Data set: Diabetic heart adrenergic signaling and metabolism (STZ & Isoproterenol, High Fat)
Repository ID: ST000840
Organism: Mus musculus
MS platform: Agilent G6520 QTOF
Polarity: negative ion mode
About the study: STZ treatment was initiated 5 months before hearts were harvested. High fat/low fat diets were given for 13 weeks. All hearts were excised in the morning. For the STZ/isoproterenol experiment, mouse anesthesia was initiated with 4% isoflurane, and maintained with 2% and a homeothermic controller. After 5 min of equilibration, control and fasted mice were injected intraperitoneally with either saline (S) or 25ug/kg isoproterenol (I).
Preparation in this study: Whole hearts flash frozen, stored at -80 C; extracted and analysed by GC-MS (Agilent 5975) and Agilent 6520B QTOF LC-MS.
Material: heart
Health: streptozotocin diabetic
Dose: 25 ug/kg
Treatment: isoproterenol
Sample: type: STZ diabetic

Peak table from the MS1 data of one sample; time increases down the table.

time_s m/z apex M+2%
434 248.963 8.0e2 -
435 727.497 8.1e2 -
436 677.222 1.6e3 58
436 881.512 1.5e3 -
436 220.106 1.4e3 -
437 356.204 4.0e3 -
437 824.541 3.7e3 -
437 805.480 8.2e2 -
438 139.976 1.8e3 -
438 622.280 1.2e3 -
439 854.522 2.7e3 -
439 881.526 1.6e3 -
439 392.181 1.3e3 -
439 641.249 9.5e2 -
440 856.519 1.3e3 -
441 797.507 2.0e3 28
441 620.575 1.5e3 -
441 769.516 1.3e3 -
441 227.189 1.2e3 -
441 208.060 1.1e3 -
441 146.019 8.1e2 -
443 880.536 2.0e3 -
443 329.234 1.4e3 -
443 194.038 8.7e2 -
444 802.531 1.6e3 -
444 239.960 1.5e3 -
444 176.035 1.4e3 -
444 806.486 8.8e2 -
444 646.587 8.0e2 -
445 215.152 1.3e3 -
445 135.025 1.2e3 -
445 331.252 1.1e3 -
446 284.255 1.1e3 -
447 930.504 1.1e3 -
448 829.522 1.0e3 -
448 465.134 9.2e2 -
449 596.270 1.5e3 -
449 407.143 1.1e3 -
449 251.188 8.4e2 -
450 802.523 1.6e3 -
450 157.078 1.3e3 -
450 258.909 1.1e3 -
450 157.112 1.0e3 -
451 117.066 8.0e2 -
452 443.114 1.4e3 -
452 597.281 1.1e3 -
452 277.207 9.3e2 -
452 621.577 8.3e2 -
453 803.531 9.2e2 -
454 595.268 3.6e3 -
454 801.521 1.1e3 -
454 284.251 8.4e2 -
455 211.069 2.1e3 -
455 763.496 1.1e3 -
455 237.083 8.1e2 -
456 854.530 2.1e3 -
456 751.510 1.2e3 -
456 805.489 8.4e2 -
457 599.211 2.5e3 -
458 220.108 1.3e3 -
458 482.102 8.4e2 -
459 374.158 9.1e2 -
460 769.517 1.4e3 -
460 880.543 1.4e3 -
460 154.938 1.4e3 -
460 621.584 8.5e2 -
461 800.517 2.3e3 -
461 271.084 1.4e3 -
461 796.521 9.3e2 -
461 465.126 8.8e2 -
461 325.018 8.4e2 -
461 248.962 8.4e2 -
462 247.031 1.1e3 -
463 483.098 3.0e3 -
463 802.531 2.0e3 -
463 752.510 8.7e2 -
464 173.102 3.9e3 -
464 122.960 1.0e3 -
465 165.046 3.7e3 -
465 596.504 2.7e3 -
465 289.047 8.8e2 -
466 271.087 1.2e3 -
466 442.118 1.2e3 -
466 407.139 1.0e3 -
466 855.540 9.9e2 -
466 331.254 8.8e2 -
467 847.596 1.3e3 -
467 142.043 1.3e3 -
467 849.573 1.2e3 -
468 146.019 1.1e3 -
468 164.026 1.1e3 -
469 571.268 8.7e2 -
470 115.069 3.9e3 -
470 805.510 1.1e3 -
470 284.254 9.4e2 -
471 120.034 1.5e3 -
471 723.470 1.2e3 -
471 159.071 9.7e2 -
471 738.481 7.9e2 -
472 149.052 3.2e3 -
472 134.053 2.0e3 -
472 855.549 9.5e2 -
473 173.089 1.3e3 -
473 331.251 1.2e3 -
473 597.506 1.2e3 -
473 959.950 1.0e3 -
474 441.115 3.2e3 -
474 172.948 2.0e3 -
474 751.520 1.1e3 -
474 791.522 8.0e2 -
475 136.000 1.7e3 -
475 277.204 1.6e3 -
475 832.489 1.1e3 -
475 247.033 9.0e2 -
475 215.022 8.4e2 -
475 248.960 8.1e2 -
478 442.117 1.2e3 -
479 267.061 1.6e3 -
479 541.117 1.0e3 -
479 201.138 9.9e2 -
479 832.500 9.0e2 -
479 727.498 8.5e2 -
479 821.533 8.0e2 -
480 854.557 1.5e3 -
480 116.956 1.4e3 -
481 443.113 1.8e3 -
481 805.527 1.0e3 -
481 227.190 9.4e2 -
482 830.488 1.7e3 -
482 751.515 1.0e3 -
482 331.255 9.6e2 -
483 656.551 2.8e3 -
483 539.119 2.2e3 -
483 575.460 2.0e3 -
483 271.080 1.2e3 -
483 196.017 8.2e2 -
484 171.093 1.4e3 -
484 635.186 1.3e3 -
484 170.073 9.8e2 -
485 833.490 4.5e3 -
485 743.515 2.9e3 -
485 562.494 1.2e3 -
485 146.017 9.8e2 -
486 183.953 2.9e3 -
486 514.264 2.1e3 -
486 194.038 1.2e3 -
486 865.549 1.1e3 -
487 285.092 2.1e3 -
487 147.043 8.6e2 -
487 835.498 8.3e2 -
488 658.552 1.3e3 -
488 289.042 1.1e3 -
489 328.949 2.4e3 -
489 867.542 1.4e3 -
489 141.008 1.4e3 -
489 870.542 1.3e3 -
489 330.949 1.2e3 -
489 182.038 1.2e3 -
489 475.940 1.0e3 -
489 203.089 8.1e2 -
490 657.554 1.4e3 -
490 830.482 1.3e3 -
490 769.526 9.0e2 -
491 882.540 2.4e3 -
491 580.949 1.5e3 -
491 642.535 1.1e3 -
492 564.976 4.2e3 -
492 907.553 1.8e3 -
492 433.956 1.6e3 -
492 711.958 1.2e3 -
492 310.982 1.1e3 -
493 834.494 2.2e3 -
493 401.931 1.0e3 -
493 329.227 1.0e3 -
493 836.974 9.5e2 -
493 684.571 9.1e2 -
493 303.221 8.1e2 -
494 163.991 2.9e3 -
494 965.969 2.0e3 -
494 894.557 1.7e3 -
494 891.533 1.6e3 -
494 861.512 1.1e3 -
494 566.972 9.8e2 -
494 913.543 8.3e2 -
494 145.981 8.2e2 -
494 830.969 8.1e2 -
495 881.540 4.1e3 -
495 558.968 2.5e3 30
495 421.209 2.4e3 -
495 211.122 2.3e3 -
495 889.541 9.4e2 -
496 598.475 2.5e3 47
496 288.962 1.3e3 -
496 292.973 9.5e2 -
496 689.987 8.9e2 -
497 860.508 3.2e3 -
497 410.111 2.6e3 -
497 814.998 2.5e3 40
497 419.978 1.9e3 -
497 899.527 1.5e3 -
497 911.582 1.5e3 -
497 895.525 1.5e3 -
497 1065.028 1.4e3 -
497 934.001 9.5e2 -
497 327.216 9.2e2 -
498 828.541 8.6e2 -
499 808.988 1.7e3 -
499 236.081 1.6e3 -
499 184.087 1.5e3 -
499 915.555 1.4e3 82
499 408.131 1.3e3 -
499 937.975 1.1e3 -
499 206.068 1.1e3 -
499 929.541 1.1e3 -
499 284.256 9.2e2 -
499 775.143 8.7e2 -
500 237.079 3.1e3 -
500 931.553 1.4e3 -
500 959.942 1.4e3 -
500 391.270 1.1e3 -
500 538.983 1.1e3 -
500 870.534 1.1e3 -
500 660.135 9.2e2 -
501 536.987 3.5e3 -
501 787.009 2.1e3 -
501 940.006 1.2e3 -
502 919.556 9.6e2 -
503 912.021 1.4e3 -
503 895.537 1.3e3 -
503 789.005 1.2e3 -
503 390.155 1.1e3 -
503 630.156 9.4e2 -
504 422.079 1.2e3 -
504 649.436 8.7e2 51
506 422.084 1.4e3 -
506 1112.959 1.0e3 -
506 397.004 8.4e2 -
508 1190.041 8.5e2 -
509 1024.052 1.3e3 -
510 252.012 1.0e3 -
511 341.070 2.4e3 -
512 202.098 2.2e3 -
512 108.005 9.1e2 -
513 192.050 1.8e3 -
513 1025.052 1.3e3 -
514 192.053 1.7e3 -
516 1135.581 2.4e3 -
517 210.033 2.6e3 -
517 1190.590 9.3e2 -
518 879.063 1.6e3 -
520 1024.001 2.6e3 -
520 628.039 1.8e3 -
520 252.010 1.7e3 -
520 775.513 1.1e3 -
521 1025.035 1.2e3 -
521 149.019 1.1e3 -
522 1064.081 1.8e3 -
522 1003.073 1.8e3 -
522 1150.064 1.1e3 -
522 1127.590 1.1e3 -
523 999.891 1.5e3 -
523 1025.048 1.4e3 -
523 1190.087 1.3e3 -
523 880.058 9.1e2 -
524 158.073 1.8e3 -
524 1074.073 1.2e3 -
524 999.572 9.4e2 -
524 755.049 8.0e2 -
525 1045.984 3.8e3 -
525 1062.084 3.7e3 -
525 130.079 1.7e3 -
526 172.088 4.3e3 -
526 1063.581 4.0e3 -
526 1189.093 3.4e3 -
526 1001.889 1.2e3 -
526 936.573 9.0e2 -
527 228.149 3.6e3 -
527 503.026 3.0e3 -
527 1128.085 1.9e3 -
527 937.575 1.0e3 -
528 1199.085 3.6e3 -
528 1126.587 2.5e3 -
529 253.005 9.2e2 -
530 1135.080 3.5e3 70
530 754.050 1.2e3 -
530 1190.595 8.1e2 -
531 1137.576 1.3e3 -
531 397.008 8.3e2 -
534 1046.986 1.7e3 -
534 1073.076 1.3e3 -
534 129.032 8.6e2 -
535 220.053 9.3e2 -
536 1136.579 2.7e3 -
536 1072.573 2.1e3 -
536 1149.068 1.4e3 -
536 121.022 1.3e3 -
536 1025.058 1.1e3 -
537 1198.088 3.2e3 -
537 647.027 2.8e3 -
538 775.030 2.3e3 -
538 1083.577 1.5e3 -
538 1082.579 1.2e3 -
539 1148.066 4.3e3 -
539 1024.054 1.8e3 -
539 1147.568 1.2e3 -
540 1146.571 1.0e3 -
540 960.572 8.4e2 -
541 648.022 4.1e3 16
541 190.044 4.0e3 -
542 525.008 1.6e3 -
542 538.982 8.4e2 -
543 1168.051 4.4e3 50
543 206.000 3.0e3 -
543 911.547 1.6e3 -
543 1047.021 1.2e3 -
543 810.984 8.6e2 -
543 74.020 8.5e2 -
544 872.510 1.2e3 -
544 285.089 9.3e2 -
544 934.002 8.3e2 -
545 808.987 1.8e3 -
546 1190.034 3.2e3 48
546 134.053 1.9e3 -
546 273.992 1.6e3 -
547 312.999 2.7e3 -
547 173.109 2.1e3 -
547 282.240 1.0e3 -
548 1086.997 4.3e3 43
548 176.030 3.5e3 -
548 558.967 2.3e3 -
548 670.002 1.9e3 -
548 292.972 1.8e3 -
548 179.043 1.6e3 -
548 145.981 1.5e3 -
548 771.489 1.0e3 -
548 794.536 9.0e2 -
548 775.521 8.2e2 -
549 961.990 4.4e3 40
549 580.950 2.3e3 -
549 310.984 1.7e3 -
549 117.050 1.6e3 -
549 433.958 1.4e3 -
549 830.970 1.3e3 -
549 959.955 1.2e3 -
549 852.952 1.1e3 -
549 690.983 1.1e3 -
549 546.990 8.9e2 -
549 299.089 8.4e2 -
550 163.990 3.8e3 -
550 457.976 1.3e3 -
550 188.083 1.2e3 -
550 872.519 1.1e3 -
550 286.091 9.8e2 -
550 751.524 8.1e2 -
551 983.969 4.2e3 33
551 1108.984 2.7e3 49
551 1130.965 1.9e3 46
551 727.942 1.2e3 -
551 241.966 8.0e2 -
552 622.933 3.8e3 -
552 1005.953 3.2e3 47
552 769.926 2.5e3 -
552 214.135 2.2e3 -
552 1152.945 1.6e3 -
552 376.955 1.1e3 -
552 158.073 1.0e3 -
552 735.017 9.3e2 -
552 153.989 9.1e2 -
553 733.023 3.1e3 -
553 624.932 2.0e3 -
553 916.919 1.4e3 -
553 256.224 1.4e3 -
553 615.052 1.3e3 -
553 771.926 1.3e3 -
553 806.473 1.3e3 -
553 901.068 1.0e3 -
553 1154.944 9.0e2 -
553 1063.916 8.2e2 -
554 643.986 4.0e3 -
554 461.020 2.7e3 -
554 937.974 1.8e3 -
554 880.012 1.4e3 -
554 1104.561 1.2e3 -
554 286.088 1.0e3 -
554 918.918 9.3e2 -
554 682.890 8.9e2 -
554 211.069 8.7e2 -
555 468.064 2.9e3 -
555 477.938 2.7e3 -
555 754.074 2.4e3 -
555 608.077 1.4e3 -
555 533.898 1.3e3 -
555 405.140 1.3e3 -
555 176.976 1.2e3 -
555 680.895 1.0e3 -
555 572.458 8.8e2 -
555 850.934 8.7e2 -
556 328.949 4.4e3 -
556 175.077 2.3e3 -
556 790.980 2.0e3 -
